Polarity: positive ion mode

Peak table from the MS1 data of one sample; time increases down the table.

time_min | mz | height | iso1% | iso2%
4.93 | 112.015 | 2.8e1 | - | -
4.93 | 679.138 | 1.7e1 | - | -
4.93 | 539.329 | 1.3e1 | - | -
4.95 | 153.963 | 1.4e1 | - | -
4.98 | 185.918 | 1.8e1 | - | -
4.98 | 158.001 | 1.5e1 | - | -
4.98 | 149.936 | 1.4e1 | - | -
4.98 | 103.961 | 1.0e1 | - | -
5.02 | 110.978 | 9.6e0 | - | -
5.03 | 178.988 | 2.2e1 | - | -
5.03 | 209.153 | 1.2e1 | - | -
5.03 | 126.965 | 1.2e1 | - | -
5.05 | 477.634 | 2.4e1 | - | -
5.05 | 267.893 | 2.0e1 | - | -
5.05 | 149.025 | 9.1e0 | - | -
5.07 | 528.269 | 4.3e1 | - | -
5.07 | 108.962 | 2.7e1 | - | -
5.07 | 476.628 | 2.5e1 | - | -
5.07 | 177.055 | 1.4e1 | - | -
5.07 | 185.923 | 1.3e1 | - | -
5.07 | 147.954 | 1.2e1 | - | -
5.07 | 827.314 | 1.2e1 | - | -
5.07 | 295.884 | 8.1e0 | - | -
5.08 | 281.044 | 1.6e1 | - | -
5.08 | 433.111 | 1.5e1 | - | -
5.10 | 139.989 | 3.2e1 | - | -
5.10 | 100.957 | 2.8e1 | - | -
5.10 | 135.970 | 2.2e1 | - | -
5.10 | 595.167 | 2.2e1 | - | -
5.10 | 596.184 | 1.1e1 | - | -
5.12 | 153.130 | 1.1e1 | - | -
5.14 | 142.991 | 2.8e1 | - | -
5.14 | 158.004 | 1.2e1 | - | -
5.14 | 385.832 | 1.0e1 | - | -
5.14 | 211.429 | 8.1e0 | - | -
5.15 | 191.141 | 2.0e1 | - | -
5.15 | 153.959 | 1.8e1 | - | -
5.15 | 128.029 | 1.0e1 | - | -
5.15 | 102.008 | 7.1e0 | - | -
5.17 | 189.926 | 9.1e0 | - | -
5.17 | 176.964 | 7.5e0 | - | -
5.19 | 236.168 | 9.1e0 | - | -
5.20 | 155.004 | 2.2e1 | - | -
5.20 | 153.126 | 1.5e1 | - | -
5.22 | 750.316 | 9.1e0 | - | -
5.22 | 146.955 | 9.1e0 | - | -
5.24 | 737.314 | 3.8e1 | - | -
5.24 | 651.252 | 1.6e1 | - | -
5.24 | 188.428 | 5.1e0 | - | -
5.25 | 147.946 | 2.5e1 | - | -
5.25 | 119.958 | 2.3e1 | - | -
5.25 | 602.652 | 1.9e1 | - | -
5.25 | 984.365 | 1.7e1 | - | -
5.25 | 161.967 | 1.4e1 | - | -
5.25 | 580.169 | 1.1e1 | - | -
5.25 | 741.223 | 9.1e0 | - | -
5.25 | 541.302 | 8.1e0 | - | -
5.27 | 182.963 | 3.1e1 | - | -
5.27 | 178.986 | 3.1e1 | - | -
5.27 | 149.933 | 1.7e1 | - | -
5.27 | 118.961 | 1.2e1 | - | -
5.29 | 110.975 | 1.0e1 | - | -
5.29 | 299.867 | 8.1e0 | - | -
5.31 | 825.293 | 1.0e1 | - | -
5.32 | 130.967 | 2.9e1 | - | -
5.32 | 179.068 | 1.8e1 | - | -
5.32 | 267.893 | 1.8e1 | - | -
5.32 | 171.145 | 9.1e0 | - | -
5.32 | 383.836 | 9.1e0 | - | -
5.34 | 178.990 | 2.9e1 | - | -
5.34 | 297.083 | 2.5e1 | - | -
5.34 | 181.925 | 1.0e1 | - | -
5.36 | 127.039 | 1.5e1 | - | -
5.36 | 763.318 | 5.1e0 | - | -
5.37 | 112.957 | 2.3e1 | - | -
5.37 | 149.021 | 1.9e1 | - | -
5.39 | 108.515 | 1.4e1 | - | -
5.39 | 797.279 | 1.2e1 | - | -
5.41 | 625.175 | 1.7e1 | - | -
5.41 | 281.046 | 1.2e1 | - | -
5.41 | 146.963 | 9.1e0 | - | -
5.42 | 114.971 | 2.5e1 | - | -
5.42 | 304.854 | 1.7e1 | - | -
5.42 | 295.882 | 1.1e1 | - | -
5.42 | 381.838 | 7.1e0 | - | -
5.44 | 544.259 | 2.2e1 | - | -
5.44 | 185.929 | 2.2e1 | - | -
5.44 | 579.165 | 1.8e1 | - | -
5.46 | 109.968 | 1.7e1 | - | -
5.46 | 184.921 | 1.1e1 | - | -
5.46 | 223.059 | 8.8e0 | - | -
5.46 | 146.061 | 5.6e0 | - | -
5.48 | 149.024 | 3.0e1 | - | -
5.48 | 128.953 | 2.6e1 | - | -
5.48 | 900.372 | 2.1e1 | - | -
5.48 | 868.361 | 1.9e1 | - | -
5.48 | 223.985 | 1.3e1 | - | -
5.48 | 100.927 | 7.1e0 | - | -
5.49 | 155.971 | 1.2e1 | - | -
5.49 | 724.278 | 9.1e0 | - | -
5.51 | 185.986 | 2.1e1 | - | -
5.51 | 267.895 | 1.7e1 | - | -
5.53 | 139.990 | 4.2e1 | - | -
5.53 | 125.964 | 3.6e1 | - | -
5.53 | 135.970 | 2.7e1 | - | -
5.56 | 135.972 | 2.8e1 | - | -
5.56 | 100.958 | 2.4e1 | - | -
5.58 | 130.965 | 2.4e1 | - | -
5.58 | 181.926 | 1.6e1 | - | -
5.59 | 112.016 | 3.1e1 | - | -
5.59 | 786.259 | 2.3e1 | - | -
5.59 | 184.925 | 2.0e1 | - | -
5.59 | 185.924 | 2.0e1 | - | -
5.59 | 111.520 | 1.1e1 | - | -
5.59 | 128.030 | 7.9e0 | - | -
5.61 | 753.268 | 3.8e1 | - | -
5.61 | 500.231 | 3.3e1 | - | -
5.61 | 734.248 | 2.9e1 | - | -
5.61 | 702.253 | 2.7e1 | - | -
5.63 | 690.255 | 2.4e1 | - | -
5.65 | 187.924 | 3.7e1 | - | -
5.65 | 102.507 | 1.4e1 | - | -
5.65 | 236.938 | 8.5e0 | - | -
5.66 | 108.965 | 1.7e1 | - | -
5.66 | 595.177 | 1.1e1 | - | -
5.66 | 611.151 | 8.1e0 | - | -
5.68 | 112.956 | 2.4e1 | - | -
5.68 | 298.088 | 8.1e0 | - | -
5.70 | 149.937 | 2.3e1 | - | -
5.70 | 181.922 | 1.4e1 | - | -
5.71 | 241.885 | 9.1e0 | - | -
5.73 | 100.960 | 2.3e1 | - | -
5.73 | 625.181 | 1.2e1 | - | -
5.75 | 142.991 | 2.3e1 | - | -
5.75 | 153.961 | 1.8e1 | - | -
5.75 | 158.003 | 1.4e1 | - | -
5.75 | 236.167 | 1.3e1 | - | -
5.76 | 153.957 | 1.6e1 | - | -
5.76 | 153.122 | 9.4e0 | - | -
5.76 | 146.955 | 8.1e0 | - | -
5.78 | 124.957 | 2.3e1 | - | -
5.78 | 185.985 | 2.0e1 | - | -
5.78 | 260.886 | 1.2e1 | - | -
5.78 | 109.513 | 8.7e0 | - | -
5.80 | 114.967 | 3.0e1 | - | -
5.80 | 291.881 | 1.6e1 | - | -
5.80 | 100.321 | 1.1e1 | - | -
5.80 | 189.925 | 1.0e1 | - | -
5.82 | 178.989 | 2.6e1 | - | -
5.82 | 117.932 | 1.7e1 | - | -
5.82 | 241.885 | 9.1e0 | - | -
5.83 | 193.049 | 2.8e1 | - | -
5.83 | 185.925 | 2.0e1 | - | -
5.85 | 440.756 | 5.1e0 | - | -
5.87 | 112.960 | 2.6e1 | - | -
5.88 | 130.967 | 2.8e1 | - | -
5.88 | 187.924 | 2.5e1 | - | -
5.90 | 109.969 | 1.7e1 | - | -
5.90 | 149.934 | 1.6e1 | - | -
5.90 | 126.967 | 1.6e1 | - | -
5.95 | 786.263 | 4.1e1 | - | -
5.97 | 597.177 | 4.4e1 | - | -
5.97 | 879.186 | 4.0e1 | - | -
5.97 | 830.215 | 3.7e1 | - | -
5.97 | 161.023 | 3.6e1 | - | -
5.97 | 780.253 | 3.2e1 | - | -
5.97 | 542.242 | 3.2e1 | - | -
5.97 | 394.104 | 2.9e1 | - | -
5.97 | 779.245 | 2.9e1 | - | -
5.97 | 393.610 | 2.4e1 | - | -
5.97 | 297.078 | 2.2e1 | - | -
5.99 | 860.181 | 4.4e1 | - | -
5.99 | 382.600 | 4.0e1 | - | -
6.02 | 267.895 | 1.7e1 | - | -
6.05 | 116.966 | 1.6e1 | - | -
6.07 | 130.965 | 3.5e1 | - | -
6.07 | 609.167 | 2.7e1 | - | -
6.09 | 187.925 | 3.1e1 | - | -
6.09 | 182.961 | 3.0e1 | - | -
6.09 | 109.970 | 1.7e1 | - | -
6.09 | 391.278 | 1.5e1 | - | -
6.09 | 118.961 | 1.2e1 | - | -
6.09 | 102.091 | 5.1e0 | - | -
6.10 | 101.043 | 1.0e1 | - | -
6.12 | 185.987 | 2.4e1 | - | -
6.14 | 833.465 | 1.9e1 | - | -
6.14 | 243.883 | 1.9e1 | - | -
6.14 | 124.958 | 1.6e1 | - | -
6.14 | 184.922 | 1.5e1 | - | -
6.14 | 241.885 | 1.0e1 | - | -
6.14 | 664.268 | 5.1e0 | - | -
6.16 | 185.921 | 2.1e1 | - | -
6.16 | 127.970 | 6.1e0 | - | -
6.17 | 302.855 | 1.9e1 | - | -
6.17 | 158.005 | 1.8e1 | - | -
6.17 | 153.958 | 1.8e1 | - | -
6.17 | 377.833 | 1.0e1 | - | -
6.17 | 171.140 | 1.0e1 | - | -
6.19 | 184.925 | 1.8e1 | - | -
6.19 | 189.925 | 1.2e1 | - | -
